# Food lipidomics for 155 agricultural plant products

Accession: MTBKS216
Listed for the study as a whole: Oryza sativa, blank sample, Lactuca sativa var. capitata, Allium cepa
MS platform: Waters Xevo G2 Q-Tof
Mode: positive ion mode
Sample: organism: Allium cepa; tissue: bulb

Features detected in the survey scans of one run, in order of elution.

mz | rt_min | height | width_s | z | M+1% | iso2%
810.586 | 4.65 | 3.0e2 | 6 | - | - | -
338.340 | 4.67 | 5.7e2 | 7 | - | - | -
773.597 | 4.67 | 5.6e2 | 5 | - | - | -
710.456 | 4.67 | 3.9e2 | 11 | - | - | -
690.508 | 4.67 | 3.9e2 | 14 | - | - | -
689.495 | 4.67 | 3.3e2 | 8 | - | - | -
964.690 | 4.69 | 7.6e2 | 5 | 1 | 33 | -
969.636 | 4.71 | 9.3e2 | 6 | - | - | -
697.642 | 4.71 | 8.3e2 | 8 | - | - | -
710.471 | 4.71 | 4.1e2 | 11 | - | - | -
907.546 | 4.71 | 3.8e2 | 5 | - | - | -
130.049 | 4.71 | 3.6e2 | 7 | - | - | -
814.598 | 4.71 | 3.6e2 | 12 | - | - | -
698.662 | 4.71 | 3.3e2 | 5 | - | - | -
693.438 | 4.71 | 2.7e2 | 6 | - | - | -
773.570 | 4.71 | 2.6e2 | 8 | - | - | -
777.603 | 4.72 | 4.5e2 | 5 | - | - | -
392.295 | 4.73 | 4.1e2 | 9 | - | - | -
688.498 | 4.77 | 8.0e2 | 8 | - | - | -
943.732 | 4.77 | 5.6e2 | 5 | - | - | -
801.624 | 4.77 | 5.4e2 | 10 | - | - | -
714.513 | 4.77 | 4.6e2 | 14 | - | - | -
613.476 | 4.77 | 3.0e2 | 3 | - | - | -
391.291 | 4.78 | 9.2e2 | 5 | - | - | -
763.586 | 4.78 | 5.9e2 | 4 | - | - | -
167.033 | 4.78 | 4.3e2 | 5 | - | - | -
561.487 | 4.78 | 3.3e2 | 9 | - | - | -
817.641 | 4.80 | 9.8e2 | 6 | 1 | 38 | -
817.674 | 4.80 | 8.7e2 | 6 | - | - | -
838.630 | 4.80 | 6.5e2 | 5 | 1 | 79 | -
279.161 | 4.80 | 3.9e2 | 16 | - | - | -
655.477 | 4.82 | 8.0e2 | 7 | - | - | -
690.556 | 4.82 | 6.8e2 | 5 | - | - | -
775.608 | 4.82 | 6.0e2 | 6 | - | - | -
725.406 | 4.82 | 5.4e2 | 7 | - | - | -
190.957 | 4.83 | 7.7e2 | 19 | - | - | -
750.624 | 4.83 | 5.5e2 | 6 | - | - | -
689.484 | 4.83 | 4.8e2 | 5 | - | - | -
704.587 | 4.83 | 4.2e2 | 5 | - | - | -
656.471 | 4.84 | 4.4e2 | 5 | - | - | -
600.516 | 4.84 | 4.3e2 | 9 | - | - | -
723.409 | 4.84 | 3.8e2 | 7 | - | - | -
946.759 | 4.84 | 3.7e2 | 6 | - | - | -
649.559 | 4.85 | 7.9e2 | 8 | - | - | -
759.599 | 4.85 | 7.3e2 | 6 | - | - | -
946.773 | 4.85 | 2.6e2 | 9 | - | - | -
712.473 | 4.86 | 3.5e2 | 4 | - | - | -
766.670 | 4.87 | 8.4e2 | 4 | - | - | -
573.484 | 4.87 | 3.4e2 | 4 | - | - | -
694.450 | 4.87 | 2.8e2 | 8 | 1 | 59 | -
688.462 | 4.87 | 5.4e2 | 6 | - | - | -
801.608 | 4.87 | 5.1e2 | 6 | - | - | -
656.467 | 4.87 | 3.2e2 | 3 | - | - | -
690.530 | 4.88 | 4.8e2 | 2 | - | - | -
1235.867 | 4.88 | 2.9e2 | 2 | - | - | -
149.021 | 4.89 | 9.4e2 | 3 | - | - | -
612.180 | 4.89 | 6.3e2 | 4 | - | - | -
1168.807 | 4.89 | 8.2e2 | 2 | - | - | -
1196.835 | 4.89 | 7.9e2 | 3 | - | - | -
129.100 | 4.89 | 5.3e2 | 1 | - | - | -
710.481 | 4.89 | 5.0e2 | 7 | - | - | -
944.758 | 4.89 | 3.4e2 | 5 | 1 | 91 | -
693.445 | 4.89 | 3.3e2 | 4 | - | - | -
695.463 | 4.89 | 5.3e2 | 2 | - | - | -
449.337 | 4.89 | 3.6e2 | 2 | - | - | -
747.575 | 4.89 | 2.8e2 | 3 | - | - | -
1190.779 | 4.90 | 2.8e2 | 2 | - | - | -
778.625 | 4.90 | 6.3e2 | 4 | - | - | -
1169.790 | 4.90 | 5.7e2 | 3 | - | - | -
587.498 | 4.91 | 3.2e2 | 1 | - | - | -
613.183 | 4.91 | 2.7e2 | 2 | - | - | -
190.952 | 4.91 | 8.6e2 | 2 | - | - | -
623.555 | 4.91 | 8.2e2 | 2 | - | - | -
690.505 | 4.91 | 5.2e2 | 1 | - | - | -
714.503 | 4.91 | 3.8e2 | 2 | - | - | -
129.103 | 4.91 | 3.8e2 | 4 | - | - | -
170.119 | 4.91 | 3.7e2 | 2 | - | - | -
167.031 | 4.92 | 4.6e2 | 4 | - | - | -
171.144 | 4.92 | 3.4e2 | 2 | - | - | -
675.557 | 4.92 | 3.1e2 | 2 | - | - | -
118.086 | 4.92 | 4.5e2 | 2 | - | - | -
803.617 | 4.92 | 4.1e2 | 1 | - | - | -
798.634 | 4.92 | 9.5e2 | 4 | - | - | -
783.570 | 4.93 | 9.7e2 | 2 | - | - | -
760.485 | 4.93 | 3.7e2 | 3 | - | - | -
584.515 | 4.93 | 3.5e2 | 4 | - | - | -
802.622 | 4.93 | 8.2e2 | 2 | - | - | -
712.487 | 4.93 | 8.0e2 | 2 | - | - | -
799.627 | 4.94 | 6.1e2 | 2 | - | - | -
169.132 | 4.94 | 3.3e2 | 3 | - | - | -
623.538 | 4.94 | 9.0e2 | 3 | - | - | -
169.086 | 4.94 | 3.0e2 | 1 | - | - | -
279.154 | 4.94 | 3.0e2 | 3 | - | - | -
820.617 | 4.95 | 5.2e2 | 4 | - | - | -
693.452 | 4.95 | 4.1e2 | 2 | - | - | -
801.650 | 4.95 | 2.8e2 | 2 | - | - | -
820.637 | 4.95 | 7.1e2 | 3 | 1 | 32 | -
690.497 | 4.96 | 7.1e2 | 3 | 1 | 52 | -
799.649 | 4.96 | 4.4e2 | 2 | - | - | -
199.167 | 4.96 | 3.3e2 | 3 | - | - | -
392.286 | 4.96 | 6.3e2 | 11 | - | - | -
279.160 | 4.96 | 4.9e2 | 1 | - | - | -
207.159 | 4.96 | 4.1e2 | 2 | - | - | -
716.507 | 4.96 | 3.0e2 | 2 | - | - | -
773.573 | 4.97 | 5.4e2 | 2 | - | - | -
774.623 | 4.97 | 4.2e2 | 2 | - | - | -
671.463 | 4.97 | 3.2e2 | 14 | 1 | 45 | -
573.479 | 4.97 | 2.8e2 | 3 | - | - | -
623.549 | 4.97 | 3.5e2 | 2 | - | - | -
783.562 | 4.98 | 9.2e2 | 2 | - | - | -
713.477 | 4.98 | 2.6e2 | 3 | - | - | -
693.440 | 4.98 | 4.8e2 | 1 | - | - | -
773.605 | 4.98 | 3.3e2 | 9 | - | - | -
790.626 | 4.99 | 4.5e2 | 2 | - | - | -
818.672 | 4.99 | 3.6e2 | 2 | - | - | -
714.521 | 4.99 | 3.1e2 | 2 | - | - | -
800.609 | 4.99 | 3.4e2 | 7 | - | - | -
945.753 | 4.99 | 3.0e2 | 2 | - | - | -
695.472 | 4.99 | 2.8e2 | 2 | 1 | 36 | -
831.654 | 5.00 | 5.3e2 | 2 | 1 | 35 | -
710.472 | 5.00 | 4.9e2 | 2 | - | - | -
716.515 | 5.01 | 3.0e2 | 8 | - | - | -
668.619 | 5.01 | 2.9e2 | 4 | - | - | -
750.516 | 5.02 | 9.4e2 | 6 | - | - | -
830.677 | 5.02 | 8.8e2 | 5 | 1 | 61 | -
736.529 | 5.02 | 5.0e2 | 4 | - | - | -
811.586 | 5.02 | 3.4e2 | 5 | - | - | -
903.561 | 5.02 | 2.8e2 | 7 | - | - | -
751.530 | 5.03 | 9.3e2 | 4 | - | - | -
796.570 | 5.03 | 8.7e2 | 6 | - | - | -
1344.925 | 5.03 | 6.9e2 | 6 | - | - | -
909.526 | 5.03 | 6.2e2 | 4 | - | - | -
774.598 | 5.03 | 5.3e2 | 7 | - | - | -
593.533 | 5.03 | 3.0e2 | 8 | - | - | -
762.650 | 5.06 | 7.1e2 | 9 | - | - | -
699.409 | 5.06 | 6.8e2 | 5 | - | - | -
685.424 | 5.06 | 4.7e2 | 6 | - | - | -
680.594 | 5.06 | 4.7e2 | 6 | - | - | -
736.500 | 5.06 | 4.5e2 | 7 | - | - | -
711.475 | 5.06 | 2.9e2 | 8 | - | - | -
263.240 | 5.07 | 5.3e2 | 6 | - | - | -
338.270 | 5.07 | 3.4e2 | 7 | - | - | -
812.634 | 5.07 | 3.0e2 | 5 | - | - | -
171.150 | 5.09 | 5.6e2 | 11 | - | - | -
762.574 | 5.09 | 5.5e2 | 10 | - | - | -
772.568 | 5.11 | 4.4e2 | 4 | - | - | -
658.496 | 5.11 | 3.7e2 | 6 | - | - | -
576.519 | 5.13 | 8.0e2 | 4 | - | - | -
689.482 | 5.13 | 3.9e2 | 5 | - | - | -
712.690 | 5.13 | 2.9e2 | 5 | - | - | -
129.102 | 5.13 | 2.9e2 | 14 | - | - | -
707.596 | 5.13 | 2.7e2 | 4 | - | - | -
710.588 | 5.13 | 2.6e2 | 5 | - | - | -
567.565 | 5.14 | 8.4e2 | 6 | - | - | -
678.604 | 5.14 | 8.1e2 | 5 | - | - | -
651.590 | 5.14 | 7.8e2 | 6 | - | - | -
677.589 | 5.14 | 7.6e2 | 4 | - | - | -
188.961 | 5.14 | 6.9e2 | 8 | - | - | -
692.586 | 5.14 | 5.6e2 | 6 | - | - | -
763.615 | 5.14 | 3.5e2 | 5 | - | - | -
650.553 | 5.17 | 6.7e2 | 6 | - | - | -
397.377 | 5.17 | 3.7e2 | 3 | - | - | -
804.645 | 5.17 | 3.5e2 | 3 | - | - | -
947.782 | 5.17 | 2.8e2 | 3 | - | - | -
598.541 | 5.17 | 5.4e2 | 5 | - | - | -
713.497 | 5.17 | 3.3e2 | 2 | - | - | -
815.642 | 5.18 | 7.9e2 | 3 | - | - | -
690.500 | 5.18 | 4.8e2 | 7 | - | - | -
943.604 | 5.18 | 3.1e2 | 6 | - | - | -
602.519 | 5.19 | 8.9e2 | 3 | - | - | -
677.578 | 5.19 | 8.8e2 | 3 | - | - | -
279.160 | 5.19 | 3.8e2 | 3 | - | - | -
761.620 | 5.19 | 3.0e2 | 3 | - | - | -
129.106 | 5.19 | 2.6e2 | 3 | - | - | -
671.469 | 5.20 | 4.2e2 | 1 | - | - | -
845.602 | 5.20 | 9.2e2 | 8 | - | - | -
866.597 | 5.20 | 3.6e2 | 2 | - | - | -
207.159 | 5.20 | 3.0e2 | 9 | - | - | -
691.517 | 5.21 | 3.3e2 | 4 | - | - | -
338.342 | 5.21 | 3.1e2 | 2 | - | - | -
427.373 | 5.21 | 2.7e2 | 4 | - | - | -
712.489 | 5.21 | 5.5e2 | 3 | - | - | -
888.573 | 5.21 | 4.2e2 | 2 | - | - | -
871.563 | 5.21 | 3.2e2 | 2 | 1 | 81 | -
714.499 | 5.22 | 7.9e2 | 1 | - | - | -
815.634 | 5.22 | 6.9e2 | 2 | - | - | -
641.501 | 5.22 | 6.8e2 | 1 | - | - | -
573.485 | 5.22 | 4.3e2 | 6 | - | - | -
756.550 | 5.22 | 3.6e2 | 2 | - | - | -
190.959 | 5.23 | 7.4e2 | 2 | - | - | -
878.719 | 5.23 | 4.1e2 | 3 | - | - | -
689.508 | 5.23 | 4.0e2 | 3 | - | - | -
338.348 | 5.23 | 3.9e2 | 2 | - | - | -
167.032 | 5.23 | 3.7e2 | 4 | - | - | -
689.492 | 5.23 | 5.7e2 | 7 | - | - | -
710.483 | 5.24 | 5.7e2 | 2 | - | - | -
789.617 | 5.24 | 3.5e2 | 2 | - | - | -
851.696 | 5.24 | 2.7e2 | 3 | - | - | -
279.160 | 5.24 | 3.8e2 | 3 | - | - | -
943.605 | 5.24 | 2.7e2 | 3 | - | - | -
